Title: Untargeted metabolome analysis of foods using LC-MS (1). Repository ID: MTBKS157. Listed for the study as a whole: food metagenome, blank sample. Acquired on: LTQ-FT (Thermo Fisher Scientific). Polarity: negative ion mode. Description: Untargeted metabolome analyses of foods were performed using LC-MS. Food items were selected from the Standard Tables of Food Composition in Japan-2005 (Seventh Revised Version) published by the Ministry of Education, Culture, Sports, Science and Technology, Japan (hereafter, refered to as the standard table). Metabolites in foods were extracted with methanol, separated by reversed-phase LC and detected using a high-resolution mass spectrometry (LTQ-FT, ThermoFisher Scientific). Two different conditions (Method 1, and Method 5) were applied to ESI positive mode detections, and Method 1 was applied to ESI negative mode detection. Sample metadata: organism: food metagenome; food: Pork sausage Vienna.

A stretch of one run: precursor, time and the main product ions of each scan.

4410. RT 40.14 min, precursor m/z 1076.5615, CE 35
583.3154 | 74
605.2826 | 52
654.5370 | 166
655.4625 | 119
716.3667 | 103
717.4542 | 86
734.5010 | 128
735.3706 | 136
752.0145 | 82
848.6455 | 92
849.5009 | 172
866.4309 | 110
867.5571 | 68
931.5067 | 51
1040.7222 | 77
1041.5178 | 189
1058.5757 | 683
1059.5269 | 1000

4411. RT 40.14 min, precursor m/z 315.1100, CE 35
137.9928 | 330
150.9451 | 19
152.9486 | 1000
194.9906 | 24
269.1686 | 28
271.2064 | 49
279.0620 | 35
279.9941 | 12
282.8699 | 17
286.1038 | 14
297.1188 | 80
300.1883 | 43

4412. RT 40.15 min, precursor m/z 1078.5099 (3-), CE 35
989.7482 | 66
995.6180 | 45
1013.2727 | 46
1017.6594 | 60
1029.2710 | 95
1034.9912 | 68
1047.2601 | 73
1053.2057 | 87
1055.9021 | 53
1057.1846 | 281
1059.2502 | 51
1061.2855 | 335
1061.8916 | 256
1063.3656 | 481
1065.5531 | 64
1067.4072 | 545
1180.9410 | 62
1937.8318 | 1000

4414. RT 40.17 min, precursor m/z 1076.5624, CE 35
468.3077 | 35
565.4153 | 22
583.2910 | 31
654.3818 | 113
716.4106 | 35
734.4541 | 109
830.4563 | 23
848.5315 | 38
866.4368 | 222
1012.9995 | 21
1032.6611 | 23
1039.5782 | 76
1040.5474 | 144
1046.4453 | 49
1047.8003 | 23
1057.8892 | 108
1058.6656 | 1000
1061.5376 | 57

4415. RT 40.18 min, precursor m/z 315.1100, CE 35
101.1180 | 12
137.9269 | 316
151.0251 | 23
152.9809 | 1000
163.1037 | 10
194.9839 | 26
232.9875 | 10
271.2961 | 42
279.8876 | 19
297.2437 | 28

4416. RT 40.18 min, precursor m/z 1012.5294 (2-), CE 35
742.2886 | 151
893.5194 | 146
894.4637 | 138
904.0464 | 169
911.4307 | 1000
912.4480 | 278
925.6979 | 294
934.5304 | 330
935.2717 | 280
981.5664 | 114
982.7090 | 111
990.6117 | 166
991.7817 | 457
994.8333 | 324
1069.6113 | 118
1095.3887 | 165
1113.5044 | 618
1114.6045 | 581

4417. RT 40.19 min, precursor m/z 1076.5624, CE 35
468.3930 | 53
488.4107 | 53
654.4208 | 148
691.6126 | 54
717.5260 | 104
726.3923 | 70
734.4754 | 121
735.6592 | 69
798.9774 | 57
848.3022 | 68
849.4006 | 75
866.6218 | 88
867.5428 | 126
931.6368 | 50
963.2529 | 70
1041.6963 | 182
1058.7495 | 493
1059.5227 | 1000

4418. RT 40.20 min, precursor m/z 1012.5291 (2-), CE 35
525.3344 | 46
741.9154 | 117
755.3700 | 48
893.4778 | 53
903.8578 | 72
911.6364 | 345
912.5717 | 105
934.8666 | 203
971.6660 | 44
981.7932 | 179
982.6294 | 120
990.6716 | 138
993.9464 | 90
1069.5432 | 47
1095.4504 | 53
1113.4694 | 223
1114.4600 | 101
1981.6993 | 1000

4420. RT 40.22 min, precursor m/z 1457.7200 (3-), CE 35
744.3590 | 101
1367.4379 | 146
1390.2937 | 90
1396.4716 | 120
1402.2363 | 113
1424.7113 | 214
1429.2589 | 152
1430.6249 | 993
1433.0874 | 170
1435.2716 | 545
1436.5392 | 680
1437.2670 | 139
1439.1947 | 1000
1441.3173 | 163
1786.4594 | 96
1795.1277 | 293
1795.8658 | 189
1804.4841 | 173

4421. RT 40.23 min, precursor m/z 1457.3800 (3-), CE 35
744.4495 | 72
1367.3375 | 247
1373.4009 | 89
1396.0369 | 137
1424.1383 | 139
1424.8540 | 139
1426.1666 | 83
1428.9159 | 122
1429.9403 | 207
1430.6534 | 697
1433.4015 | 87
1434.8406 | 414
1436.3068 | 696
1439.0754 | 1000
1440.9003 | 166
1794.7448 | 89
1795.3749 | 343
1804.0793 | 162

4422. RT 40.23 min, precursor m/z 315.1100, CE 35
137.9240 | 323
150.9980 | 20
153.0289 | 1000
195.0318 | 13
269.1979 | 12
271.0567 | 12
279.1049 | 11
297.2625 | 28
299.9401 | 21

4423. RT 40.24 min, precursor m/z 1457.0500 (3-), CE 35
744.3088 | 76
1308.9829 | 81
1366.9170 | 272
1395.9316 | 76
1424.2565 | 88
1424.9347 | 119
1426.3397 | 96
1428.9750 | 124
1430.1957 | 561
1431.1823 | 74
1432.9198 | 110
1434.7319 | 365
1436.2479 | 584
1438.8246 | 1000
1440.8685 | 323
1794.9791 | 525
1803.9198 | 220
1992.6194 | 251

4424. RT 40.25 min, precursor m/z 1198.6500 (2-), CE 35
877.2961 | 55
909.3510 | 132
924.3575 | 59
931.1437 | 173
946.2646 | 95
1142.9139 | 81
1152.1438 | 43
1165.2368 | 127
1167.0343 | 47
1167.6439 | 60
1174.3499 | 1000
1175.8862 | 98
1180.4365 | 217
1181.1940 | 62
1183.1411 | 124
1183.7469 | 101
1452.6354 | 113
1453.6200 | 55

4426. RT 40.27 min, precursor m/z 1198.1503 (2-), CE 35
909.0364 | 178
924.4009 | 73
930.9409 | 129
931.6421 | 84
1101.3845 | 45
1143.0208 | 52
1143.6553 | 53
1152.2966 | 90
1164.9701 | 72
1165.5737 | 103
1167.4268 | 171
1174.3556 | 1000
1176.5823 | 69
1180.3566 | 105
1183.3943 | 219
1452.6652 | 112
1453.6962 | 89
1482.7383 | 38

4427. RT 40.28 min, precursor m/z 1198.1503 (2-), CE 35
899.8824 | 13
909.0663 | 22
931.0499 | 42
932.7358 | 12
946.1942 | 31
1152.3463 | 29
1155.8826 | 12
1165.0725 | 35
1167.1377 | 26
1174.1504 | 288
1176.1451 | 21
1179.4974 | 15
1180.3175 | 67
1181.7137 | 15
1183.1135 | 111
1452.9188 | 38
1482.6381 | 24
1984.0621 | 1000

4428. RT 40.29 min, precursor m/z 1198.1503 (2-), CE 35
828.4896 | 50
909.1710 | 113
931.3225 | 185
946.0315 | 61
946.7523 | 86
1152.5260 | 96
1165.3015 | 111
1167.1873 | 76
1167.8950 | 97
1174.4385 | 1000
1175.1567 | 244
1176.5015 | 64
1180.6515 | 134
1181.7144 | 60
1183.3408 | 385
1184.3773 | 61
1452.6949 | 90
1453.6014 | 58

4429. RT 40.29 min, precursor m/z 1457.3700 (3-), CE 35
1367.3579 | 182
1373.4896 | 50
1379.7145 | 50
1389.8928 | 66
1396.1836 | 75
1424.5626 | 163
1425.3680 | 55
1429.5833 | 71
1430.2792 | 555
1431.1340 | 86
1433.1317 | 83
1434.8783 | 239
1436.3452 | 403
1439.0258 | 1000
1441.0128 | 193
1794.7106 | 64
1795.3131 | 234
1804.2810 | 123

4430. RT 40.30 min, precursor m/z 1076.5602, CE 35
583.3700 | 50
654.5340 | 99
716.1963 | 58
734.3372 | 101
752.3197 | 30
848.5406 | 46
865.8369 | 51
866.5653 | 127
912.2198 | 29
926.4622 | 44
930.4099 | 43
1024.4589 | 31
1039.2365 | 42
1040.7190 | 105
1046.6311 | 93
1052.7998 | 47
1058.5520 | 1000
1061.2134 | 48

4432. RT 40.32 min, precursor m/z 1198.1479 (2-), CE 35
828.6062 | 69
908.9391 | 128
909.6342 | 61
931.2681 | 155
1101.5718 | 52
1143.1536 | 88
1152.4009 | 116
1165.3397 | 117
1167.2327 | 145
1174.3811 | 1000
1176.3228 | 44
1179.9248 | 64
1181.0315 | 112
1181.8259 | 59
1183.0979 | 194
1183.7234 | 213
1452.6240 | 127
1453.7222 | 68

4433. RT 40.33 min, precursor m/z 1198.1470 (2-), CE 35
828.5378 | 117
909.4087 | 165
924.2637 | 53
931.3038 | 111
946.4553 | 118
1143.1274 | 108
1164.9962 | 75
1165.8123 | 187
1167.5222 | 139
1174.4198 | 1000
1175.2665 | 246
1180.3757 | 90
1181.4421 | 182
1183.0454 | 153
1183.8066 | 207
1452.6487 | 110
1453.7169 | 68
1482.4863 | 53

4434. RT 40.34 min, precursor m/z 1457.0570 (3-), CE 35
1141.3510 | 95
1346.6616 | 85
1367.3696 | 132
1373.5104 | 79
1418.7562 | 87
1420.9263 | 105
1424.7325 | 136
1429.0505 | 83
1430.6045 | 868
1433.4664 | 122
1435.2988 | 443
1436.6036 | 654
1439.2677 | 1000
1441.1420 | 292
1795.2216 | 184
1795.9114 | 174
1804.1324 | 78
1804.7946 | 160

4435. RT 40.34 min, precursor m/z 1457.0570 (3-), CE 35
1141.5785 | 95
1149.8508 | 103
1367.1914 | 354
1395.9805 | 163
1425.0817 | 240
1426.8359 | 175
1428.8944 | 109
1430.3414 | 961
1431.2125 | 266
1432.9801 | 382
1435.0730 | 507
1436.3738 | 606
1437.1285 | 114
1439.0652 | 1000
1441.1525 | 256
1795.0853 | 375
1795.9274 | 129
1804.0945 | 99

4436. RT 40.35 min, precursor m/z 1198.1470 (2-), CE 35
409.2377 | 67
828.8988 | 49
908.8607 | 110
924.1849 | 110
931.0555 | 111
939.9703 | 57
945.9111 | 81
1099.7416 | 40
1109.9938 | 79
1151.9788 | 88
1153.4524 | 73
1165.0251 | 47
1167.0806 | 177
1174.1992 | 1000
1179.3076 | 76
1180.2112 | 83
1183.1595 | 163
1452.5903 | 116

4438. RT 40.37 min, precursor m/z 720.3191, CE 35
403.9978 | 16
494.4038 | 16
557.3307 | 18
577.0294 | 12
587.2935 | 32
605.3568 | 138
672.3730 | 11
683.8568 | 34
684.7100 | 16
685.4180 | 248
689.3113 | 12
702.3693 | 1000
703.4037 | 59

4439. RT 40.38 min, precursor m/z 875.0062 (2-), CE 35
420.3030 | 13
615.5311 | 28
672.4866 | 14
695.3221 | 16
745.1895 | 22
759.1147 | 16
762.1050 | 128
777.9733 | 10
802.5295 | 28
821.9838 | 27
825.8659 | 17
828.3385 | 34
830.4904 | 12
831.5656 | 19
844.0159 | 43
857.2253 | 46
860.1261 | 1000
1465.7456 | 26

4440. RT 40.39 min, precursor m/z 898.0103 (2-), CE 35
550.4891 | 138
627.5827 | 199
699.5441 | 65
707.3028 | 124
711.8426 | 153
724.5880 | 57
748.5165 | 182
783.2423 | 101
793.5284 | 79
823.0537 | 91
859.7950 | 197
868.6046 | 94
875.9871 | 166
880.3024 | 1000
881.1000 | 348
1024.5602 | 90
1309.5867 | 168
1489.9205 | 65

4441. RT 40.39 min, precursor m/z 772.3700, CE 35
352.8760 | 15
568.4622 | 86
623.4346 | 12
685.0812 | 14
710.3320 | 20
726.0361 | 19
727.7537 | 134
740.8398 | 46
741.6298 | 19
749.7719 | 212
750.8073 | 28
754.2933 | 1000
755.2682 | 39
757.5090 | 11
762.8856 | 96
763.7824 | 14

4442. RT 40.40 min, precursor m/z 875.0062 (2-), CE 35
762.0575 | 49
775.9581 | 11
777.0450 | 16
809.3832 | 17
830.7501 | 14
844.5882 | 15
853.4760 | 17
854.0810 | 15
856.9022 | 30
860.0612 | 1000
860.7144 | 291
865.8675 | 13

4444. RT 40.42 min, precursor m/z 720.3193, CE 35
404.3107 | 10
557.2805 | 16
569.3273 | 23
570.2375 | 24
587.2866 | 25
604.5853 | 13
605.3371 | 98
645.9827 | 19
672.4182 | 19
685.3694 | 194
689.8132 | 31
702.3434 | 1000
703.3300 | 42

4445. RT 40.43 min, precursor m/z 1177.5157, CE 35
473.2166 | 29
522.4454 | 247
532.3741 | 49
752.4600 | 28
882.1102 | 36
897.4611 | 25
898.5476 | 70
915.4293 | 166
933.3566 | 33
978.4087 | 103
996.3956 | 672
1045.0220 | 39
1054.1997 | 28
1133.4934 | 45
1141.3225 | 231
1155.3351 | 75
1159.3689 | 1000
1160.0212 | 113
